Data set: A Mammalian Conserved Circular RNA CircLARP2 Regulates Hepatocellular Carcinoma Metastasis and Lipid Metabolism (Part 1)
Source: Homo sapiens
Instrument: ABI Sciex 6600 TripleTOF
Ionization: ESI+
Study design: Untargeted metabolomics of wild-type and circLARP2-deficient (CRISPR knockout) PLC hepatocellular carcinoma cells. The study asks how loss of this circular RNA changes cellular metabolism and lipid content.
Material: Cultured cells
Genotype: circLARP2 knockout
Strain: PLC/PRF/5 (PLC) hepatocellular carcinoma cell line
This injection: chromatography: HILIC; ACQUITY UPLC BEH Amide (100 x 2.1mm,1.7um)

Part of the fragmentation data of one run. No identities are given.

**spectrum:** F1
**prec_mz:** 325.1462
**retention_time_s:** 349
mass/charge	relative abundance
112.0336	16
125.0157	16
152.0711	16
183.0746	31
197.0833	31
254.1074	100
325.1429	31

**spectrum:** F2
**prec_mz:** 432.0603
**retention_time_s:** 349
mass/charge	relative abundance
74.0567	4
102.0555	4
119.9984	6
120.0061	6
120.0646	6
164.0253	22
198.9717	88
220.9466	6
273.0165	6
291.0198	100
340.0105	4

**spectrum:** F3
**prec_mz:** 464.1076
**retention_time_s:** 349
mass/charge	relative abundance
164.0235	5
164.0343	10
173.0345	100
181.9867	5
182.0133	5
230.9135	5
291.0150	5
314.0795	10
314.1044	5
322.9573	5
323.0381	5
323.0785	34
345.0220	5
345.0481	5
345.0716	10
434.1909	5
464.1048	5

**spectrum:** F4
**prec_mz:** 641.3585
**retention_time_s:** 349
mass/charge	relative abundance
70.0645	2
164.0253	4
164.0325	2
173.0271	2
226.1128	2
257.1269	2
257.1584	6
283.1320	4
285.1526	4
285.1668	2
326.1801	4
326.2054	2
347.1342	4
354.1731	10
425.2424	6
453.2376	25
496.2728	4
524.2641	10
524.2930	15
524.3156	10
623.3260	4
641.3577	100

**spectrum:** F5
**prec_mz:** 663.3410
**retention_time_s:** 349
mass/charge	relative abundance
164.0325	1
446.0980	1
453.2526	1
464.0775	1
559.0806	1
564.2626	3
564.2960	1
596.1548	1
641.3506	1
641.3790	1
661.2607	1
663.3365	100

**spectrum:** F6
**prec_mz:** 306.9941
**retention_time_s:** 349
mass/charge	relative abundance
62.9828	33
164.0289	67
166.0309	33
166.0435	33
166.0834	33
214.9513	100

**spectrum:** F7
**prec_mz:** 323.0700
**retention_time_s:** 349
mass/charge	relative abundance
40.9597	11
98.9828	11
173.0049	11
173.0252	100
173.0419	44
174.0211	11
182.0095	11

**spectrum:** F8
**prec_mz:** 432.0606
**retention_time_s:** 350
mass/charge	relative abundance
45.0350	4
74.0615	4
120.0015	4
120.0708	6
164.0253	30
164.9336	4
176.0401	4
198.9737	65
220.9550	6
273.0049	6
291.0150	100

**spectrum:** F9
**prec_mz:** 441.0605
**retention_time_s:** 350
mass/charge	relative abundance
164.0271	9
173.0252	100
177.0820	4
184.0722	4
198.9658	13
220.9550	9
220.9654	4
277.0130	4
291.0318	27
349.0192	4

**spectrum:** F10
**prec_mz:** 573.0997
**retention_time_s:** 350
mass/charge	relative abundance
119.9953	2
164.0289	10
164.9300	2
173.0271	2
198.9697	10
220.9424	2
291.0126	65
291.0606	4
305.0480	2
305.0652	8
305.0971	2
312.9772	2
312.9971	2
313.0170	4
317.9690	4
317.9890	2
339.9872	2
340.0131	6
361.9987	15
432.0618	100
481.0583	4
529.0723	4

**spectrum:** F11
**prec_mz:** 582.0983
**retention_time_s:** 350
mass/charge	relative abundance
164.0307	17
173.0308	54
180.0017	8
198.9876	17
235.0423	8
263.1533	8
290.9982	8
291.0174	33
305.0455	8
314.0421	8
314.0595	17
314.0919	17
314.9841	8
348.9929	17
349.0192	17
370.9918	17
432.0443	17
432.0677	17
441.0549	100
441.0962	57
564.2491	17
582.1061	50

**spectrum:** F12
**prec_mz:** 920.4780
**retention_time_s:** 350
mass/charge	relative abundance
917.5677	1
917.6146	1
920.4816	100

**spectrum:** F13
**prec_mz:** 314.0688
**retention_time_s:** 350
mass/charge	relative abundance
120.0078	8
164.0219	4
164.0345	4
173.0272	100

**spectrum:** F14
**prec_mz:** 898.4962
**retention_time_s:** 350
mass/charge	relative abundance
164.0219	1
181.0081	1
354.1707	1
354.1866	1
593.2870	1
611.3405	2
641.3511	7
641.3902	4
692.3441	1
692.3810	3
692.4328	1
710.3780	5
740.3928	1
763.3958	2
763.4307	3
763.4579	1
781.3719	2
781.4308	5
862.5178	1
880.4592	1
895.7064	1
898.4969	100

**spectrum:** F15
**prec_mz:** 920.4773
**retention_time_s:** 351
mass/charge	relative abundance
898.4632	1
898.5011	1
898.5474	1
917.5728	1
917.6324	1
920.4866	100

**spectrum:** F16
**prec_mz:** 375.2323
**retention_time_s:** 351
mass/charge	relative abundance
60.0535	20
70.0634	60
71.0490	20
86.0973	40
112.0888	40
140.0831	40
144.0745	20
157.0993	20
157.1134	20
158.0872	20
164.0273	20
174.0305	20
175.1111	20
182.1196	20
183.1451	60
225.1652	80
225.1841	40
242.2013	40
270.1775	40
271.1647	40
358.1912	40
375.2374	100

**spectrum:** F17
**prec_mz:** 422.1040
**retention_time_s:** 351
mass/charge	relative abundance
119.9924	33
164.0255	100
173.0161	33
173.0365	33
174.0324	33
213.1321	33
291.0057	33
291.0297	33
325.1507	67
351.1228	33

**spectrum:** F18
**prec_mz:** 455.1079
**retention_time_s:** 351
mass/charge	relative abundance
119.9939	3
120.0001	3
164.0308	28
173.0235	100
305.0703	3
314.0623	23

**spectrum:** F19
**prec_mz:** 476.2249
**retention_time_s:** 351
mass/charge	relative abundance
101.0657	10
101.0742	10
112.0843	5
112.0977	5
119.9970	5
154.0566	10
157.1046	5
164.0326	27
173.0402	5
174.0565	10
174.0694	5
175.1204	10
175.1315	5
268.1326	5
269.1137	5
286.1336	5
286.1455	10
302.1126	10
335.0874	5
380.1366	5
442.1597	5
476.2227	100

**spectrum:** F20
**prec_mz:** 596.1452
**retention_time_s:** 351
mass/charge	relative abundance
164.0237	18
173.0328	24
173.0457	12
305.0605	6
314.0673	46
358.0529	6
402.0805	6
446.0984	6
455.1277	100
455.1666	6
477.0941	6
483.1877	6

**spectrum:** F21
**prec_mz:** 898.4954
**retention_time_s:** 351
mass/charge	relative abundance
473.2804	1
522.2458	1
593.3041	1
611.2988	1
641.3653	6
692.3514	1
692.3995	1
710.3742	4
740.4042	1
763.3686	1
763.4307	2
763.4579	1
781.4151	3
781.4819	1
862.4641	1
862.5013	1
880.4550	1
880.5385	1
895.6979	1
895.7106	1
898.4969	100

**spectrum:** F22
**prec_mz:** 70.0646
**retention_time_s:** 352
mass/charge	relative abundance
70.0622	100

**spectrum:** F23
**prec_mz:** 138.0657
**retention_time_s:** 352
mass/charge	relative abundance
96.0522	100

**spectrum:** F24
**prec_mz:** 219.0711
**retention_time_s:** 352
mass/charge	relative abundance
69.0438	100
84.0894	100

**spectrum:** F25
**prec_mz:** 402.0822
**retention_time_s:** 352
mass/charge	relative abundance
62.9761	3
120.0016	8
164.0308	100
164.0524	5
195.0194	3
217.0602	3
239.0471	3
261.0355	5
261.0832	3
305.0630	3
327.0692	3

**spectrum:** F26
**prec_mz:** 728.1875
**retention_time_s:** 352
mass/charge	relative abundance
164.0290	16
164.0416	4
305.0532	4
305.0703	16
305.0851	4
314.0548	4
360.1006	4
402.0918	4
426.2285	8
446.0954	100
468.0672	4
468.0915	4
471.2709	16
504.0670	4
522.2587	4
525.3043	4
587.1556	31
587.1794	12
609.1015	12
609.1396	12
611.3127	8
728.1849	22

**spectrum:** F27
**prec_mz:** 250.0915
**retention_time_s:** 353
mass/charge	relative abundance
97.0228	100
136.0591	50

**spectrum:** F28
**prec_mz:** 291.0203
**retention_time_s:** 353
mass/charge	relative abundance
84.0791	25
116.0174	50
190.0241	25
198.9777	100

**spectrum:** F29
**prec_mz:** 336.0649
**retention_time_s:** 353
mass/charge	relative abundance
104.0010	100
160.9855	50
195.0095	100
195.0193	50

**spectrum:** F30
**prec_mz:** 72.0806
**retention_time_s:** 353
mass/charge	relative abundance
42.0333	33
44.0512	67
72.0843	100

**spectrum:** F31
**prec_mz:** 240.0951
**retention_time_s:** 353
mass/charge	relative abundance
56.0455	100
113.9816	100

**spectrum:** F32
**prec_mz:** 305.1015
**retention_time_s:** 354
mass/charge	relative abundance
62.9794	17
119.9984	55
164.0271	100
174.0118	5
176.0643	7
260.0940	3
269.0812	3

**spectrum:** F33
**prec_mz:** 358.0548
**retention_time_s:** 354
mass/charge	relative abundance
62.9806	22
97.0601	11
112.1125	11
120.0015	43
164.0307	100
173.0382	22
190.0454	11
213.2037	11

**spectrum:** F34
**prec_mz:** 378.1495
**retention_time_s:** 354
mass/charge	relative abundance
84.0456	40
84.0546	100
96.0522	40
126.0659	80
152.0555	60
162.0731	60
180.0639	20
210.0861	40
237.0436	20
246.0962	20

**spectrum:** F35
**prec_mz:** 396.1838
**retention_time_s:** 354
mass/charge	relative abundance
111.0497	4
113.9816	4
120.0107	4
169.0447	4
173.0271	13
173.0382	13
189.0123	13
189.0258	4
208.1070	13
232.9743	4
254.0961	9
254.1208	4
277.0013	4
277.1651	4
281.0739	4
293.1524	9
299.1010	4
321.1391	9
325.1530	61
339.1482	9
379.1561	9
396.1791	100

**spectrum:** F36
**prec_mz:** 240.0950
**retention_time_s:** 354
mass/charge	relative abundance
70.0692	100
71.0465	50
120.0661	50
122.0995	50
151.0452	50
169.0575	50

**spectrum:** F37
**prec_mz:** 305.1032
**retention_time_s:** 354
mass/charge	relative abundance
62.9805	11
120.0015	43
164.0325	100
174.0081	6
176.0662	7
260.0713	3
260.0917	3
269.0858	3

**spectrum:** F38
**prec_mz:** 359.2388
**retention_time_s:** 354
mass/charge	relative abundance
62.9839	25
70.0621	50
84.0520	75
114.0701	50
114.0971	25
115.0854	25
116.0673	25
152.0797	25
157.1308	50
158.0835	25
164.0163	25
171.1082	50
175.1128	100
175.1314	25
185.1357	50
217.0165	25
222.0739	25
227.0985	25
262.0898	25
271.1690	25
288.2027	50
324.2237	25

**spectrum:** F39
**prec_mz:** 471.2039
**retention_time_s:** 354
mass/charge	relative abundance
141.9787	6
164.0289	13
179.9979	6
189.0084	6
226.0620	6
238.0832	6
238.9926	6
243.0897	13
265.1242	6
268.1208	6
320.9930	6
327.0841	6
351.1462	13
351.1804	6
354.1809	6
358.1084	40
453.1777	6
454.1684	6
471.2064	100

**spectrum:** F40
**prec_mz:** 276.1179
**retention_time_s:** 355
mass/charge	relative abundance
90.0520	67
98.0525	33
117.0489	33
132.0762	100
148.0397	33
170.0602	67
186.0968	33
258.0990	33

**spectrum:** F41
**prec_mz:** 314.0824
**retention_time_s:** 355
mass/charge	relative abundance
120.0015	100
173.0197	67
173.0363	67
296.0685	33
296.0854	33

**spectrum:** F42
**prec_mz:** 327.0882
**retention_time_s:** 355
mass/charge	relative abundance
98.9828	9
141.9837	100
151.0901	18
195.0880	18
206.0464	9
208.9938	9
209.9660	18
215.0358	9
238.9948	18
239.0100	9
309.0765	9
327.0867	28

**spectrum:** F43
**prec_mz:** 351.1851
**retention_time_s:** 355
mass/charge	relative abundance
70.0621	9
112.0708	18
128.0728	100
129.0958	9
130.0844	27
164.0289	9
172.0949	18
172.1096	27
189.1321	9
196.0961	9
205.0673	18
210.0108	9
231.1420	56
256.1139	9
274.1321	9
315.1562	9
351.1858	9

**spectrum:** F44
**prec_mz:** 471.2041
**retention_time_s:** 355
mass/charge	relative abundance
123.0501	10
128.9458	5
238.0746	5
238.9991	5
243.0832	10
243.1029	5
244.0899	5
257.1111	5
329.1740	5
351.1647	26
351.1884	10
358.1111	32
437.2209	5
453.1778	5
454.1535	5
471.2004	100

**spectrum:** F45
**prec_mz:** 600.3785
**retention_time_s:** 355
mass/charge	relative abundance
86.0999	4
164.0253	4
471.1821	4
481.1292	4
487.3042	4
540.2333	4
541.3510	4
582.2655	40
583.3206	4
583.3443	17
598.5211	4
600.3790	100

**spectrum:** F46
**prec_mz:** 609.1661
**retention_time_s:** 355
mass/charge	relative abundance
70.0633	6
164.0271	17
226.1149	6
305.0799	11
323.0027	6
327.0282	6
327.0714	11
327.0969	17
336.0061	6
336.0241	11
380.0268	11
380.0459	6
424.0580	17
424.0840	17
433.0175	6
446.0891	6
468.0881	11
468.1307	100
468.1520	56
521.0900	11
521.1124	17
565.1140	11

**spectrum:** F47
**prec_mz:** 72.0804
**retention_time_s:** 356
mass/charge	relative abundance
72.0795	100
72.0926	50

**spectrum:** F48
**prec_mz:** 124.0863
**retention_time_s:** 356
mass/charge	relative abundance
42.0314	100

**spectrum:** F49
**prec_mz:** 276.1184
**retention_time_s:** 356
mass/charge	relative abundance
90.0573	100
97.0269	50
98.0566	50
120.0014	50
126.0626	50
132.0777	100
168.0795	50
170.0565	100
228.0968	100
240.0842	50

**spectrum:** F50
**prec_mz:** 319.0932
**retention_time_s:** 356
mass/charge	relative abundance
154.0650	100
319.0923	100

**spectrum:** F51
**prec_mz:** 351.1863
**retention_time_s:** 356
mass/charge	relative abundance
43.0285	7
60.0545	22
70.0680	7
84.0842	7
112.0752	29
127.0950	7
128.0728	100
130.0779	15
142.0824	15
172.0911	22
172.1021	22
189.1358	7
196.1019	7
196.1255	7
197.0890	7
214.1053	7
231.1354	36
232.1192	7
256.1047	22
256.1295	15
274.1319	15
315.1760	15

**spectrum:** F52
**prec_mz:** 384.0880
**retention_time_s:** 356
mass/charge	relative abundance
76.0347	33
85.0443	33
100.0172	33
100.0734	33
132.0632	33
136.0951	33
138.0529	33
160.0400	67
160.0578	33
177.0389	67
180.0054	33
206.0282	33
206.0524	100
208.0643	33
235.0055	33
252.1866	33

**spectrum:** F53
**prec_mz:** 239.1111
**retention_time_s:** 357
mass/charge	relative abundance
56.0529	67
74.0614	100
84.0751	33
102.0512	33
120.0584	33
129.1021	67
137.9968	33
165.0761	33

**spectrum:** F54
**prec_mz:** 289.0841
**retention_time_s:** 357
mass/charge	relative abundance
44.0475	50
56.0455	50
60.0534	50
62.9794	50
70.0680	100
72.0819	50
84.0726	50
86.0959	50
110.0611	50
110.0715	50
133.0338	50
154.0337	50
154.0494	50
156.0669	50
164.0342	100
175.1053	50
176.1127	50
180.0619	50
246.0652	50

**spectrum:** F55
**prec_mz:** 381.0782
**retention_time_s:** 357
mass/charge	relative abundance
119.9999	100
129.0957	100
164.9263	100
232.9785	100
263.0551	100
284.0737	100
321.1414	100
321.1817	100

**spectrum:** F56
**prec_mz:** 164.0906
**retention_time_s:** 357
mass/charge	relative abundance
42.0342	13
55.0516	13
62.9794	100
74.0204	13
82.0632	13
83.0463	13
101.0642	13

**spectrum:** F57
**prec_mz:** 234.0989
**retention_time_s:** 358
mass/charge	relative abundance
74.0724	33
84.0391	33
85.0068	67
102.0285	33
102.0385	33
102.0583	100
111.0438	67
123.0454	33
162.0141	33
217.1594	33

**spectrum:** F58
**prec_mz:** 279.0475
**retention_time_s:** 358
mass/charge	relative abundance
57.0664	11
81.0416	11
122.0684	68
149.0228	100
158.0252	11
201.0445	11

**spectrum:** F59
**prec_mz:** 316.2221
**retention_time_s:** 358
mass/charge	relative abundance
72.0462	20
100.0665	40
100.0805	100
144.0929	20
184.0799	20
200.1211	20
200.1390	40
260.2050	20
316.2199	20

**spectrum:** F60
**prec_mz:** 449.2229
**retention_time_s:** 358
mass/charge	relative abundance
87.0570	33
126.0533	100
126.0627	67
144.9122	33
204.0865	67
212.0869	33
212.0992	33
229.1169	67
229.1254	33
246.1271	33
246.1469	33
308.0620	33
449.2198	33

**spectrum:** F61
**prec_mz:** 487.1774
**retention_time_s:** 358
mass/charge	relative abundance
104.0712	67
138.0530	67
144.9156	33
168.0577	33
186.0699	33
203.0960	33
204.0925	100
299.1691	33
341.2372	33

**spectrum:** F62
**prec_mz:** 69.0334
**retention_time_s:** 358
mass/charge	relative abundance
69.0391	100

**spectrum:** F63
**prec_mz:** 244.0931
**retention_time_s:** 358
mass/charge	relative abundance
42.0333	6
57.0558	3
70.0633	6
72.0784	100
90.0867	3
116.0689	3
142.0491	3
158.0800	3
